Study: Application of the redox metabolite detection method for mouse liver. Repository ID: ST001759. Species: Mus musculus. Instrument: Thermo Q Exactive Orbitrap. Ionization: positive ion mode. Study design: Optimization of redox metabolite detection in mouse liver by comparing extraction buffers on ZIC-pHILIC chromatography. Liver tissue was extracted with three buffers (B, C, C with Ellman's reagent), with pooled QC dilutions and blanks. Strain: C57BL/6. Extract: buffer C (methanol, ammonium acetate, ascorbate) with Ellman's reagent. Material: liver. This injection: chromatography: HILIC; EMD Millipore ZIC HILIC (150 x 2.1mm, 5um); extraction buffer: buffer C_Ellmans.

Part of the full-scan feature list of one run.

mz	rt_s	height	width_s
348.070	490	4.4e4	18
251.047	490	3.8e4	18
236.998	490	3.3e4	21
274.111	491	1.1e5	12
168.077	491	9.0e4	18
275.124	491	8.4e4	18
222.950	491	4.1e4	18
151.112	491	3.9e4	24
168.123	491	3.7e4	15
253.180	491	3.6e4	20
227.103	491	3.2e4	9
159.138	493	3.7e4	24
174.998	493	3.6e4	26
109.101	493	3.4e4	77
178.036	493	3.2e4	23
143.040	493	3.0e4	17
251.070	493	2.7e4	14
111.055	493	2.5e4	8
203.015	494	9.4e4	21
139.112	494	3.6e4	17
332.005	494	2.8e4	11
596.077	496	2.8e5	14
139.018	496	1.3e5	38
236.014	496	9.6e4	20
246.181	496	9.6e4	15
74.098	496	6.8e4	46
147.076	496	6.6e4	30
305.268	496	4.3e4	21
252.123	496	4.2e4	18
141.091	496	4.2e4	68
167.107	496	3.9e4	41
117.066	496	3.6e4	32
314.147	496	2.7e4	15
192.050	497	2.9e5	32
146.980	497	2.1e5	51
854.159	497	1.2e5	14
618.059	497	9.9e4	14
372.066	497	4.3e4	27
520.436	497	3.5e4	20
291.155	499	7.3e4	15
335.181	499	4.7e4	12
118.081	499	4.2e4	17
493.408	499	3.3e4	9
186.149	499	3.0e4	26
272.113	500	1.0e5	14
250.188	500	4.2e4	23
332.999	500	4.0e4	18
289.273	500	4.0e4	12
82.065	500	3.7e4	11
476.322	500	3.3e4	12
290.123	500	3.1e4	8
128.954	502	2.1e5	14
277.089	502	1.4e5	18
118.090	502	6.7e4	20
298.141	502	4.5e4	14
141.051	502	4.5e4	122
216.979	502	3.8e4	42
118.052	502	3.8e4	11
184.181	502	3.5e4	36
131.118	502	2.8e4	18
178.107	503	1.3e5	20
357.213	503	8.3e4	29
164.067	503	6.8e4	38
360.977	503	4.7e4	14
192.087	503	3.4e4	14
183.102	503	2.5e4	9
344.088	505	1.9e5	18
366.071	505	4.4e4	8
200.165	505	4.1e4	27
400.254	505	3.1e4	14
378.150	506	2.7e5	14
185.963	506	1.0e5	15
180.978	506	7.7e4	12
312.105	506	6.9e4	20
220.118	506	5.2e4	14
191.129	506	4.7e4	39
385.004	506	4.5e4	12
180.113	506	4.4e4	6
181.108	506	4.0e4	12
236.113	506	3.7e4	26
222.097	506	3.6e4	14
758.220	506	3.1e4	27
137.046	508	1.9e5	6
232.154	508	1.8e5	14
268.104	508	1.4e5	8
240.078	508	1.4e5	21
248.149	508	1.1e5	8
166.086	508	1.1e5	8
138.103	508	9.1e4	17
165.114	508	8.0e4	113
154.098	508	6.3e4	18
291.070	508	5.8e4	9
218.139	508	5.6e4	18
141.066	508	5.4e4	18
168.113	508	5.4e4	17
129.102	508	5.3e4	77
170.129	508	5.1e4	33
128.082	508	5.0e4	26
87.092	508	4.7e4	20
127.087	508	4.7e4	41
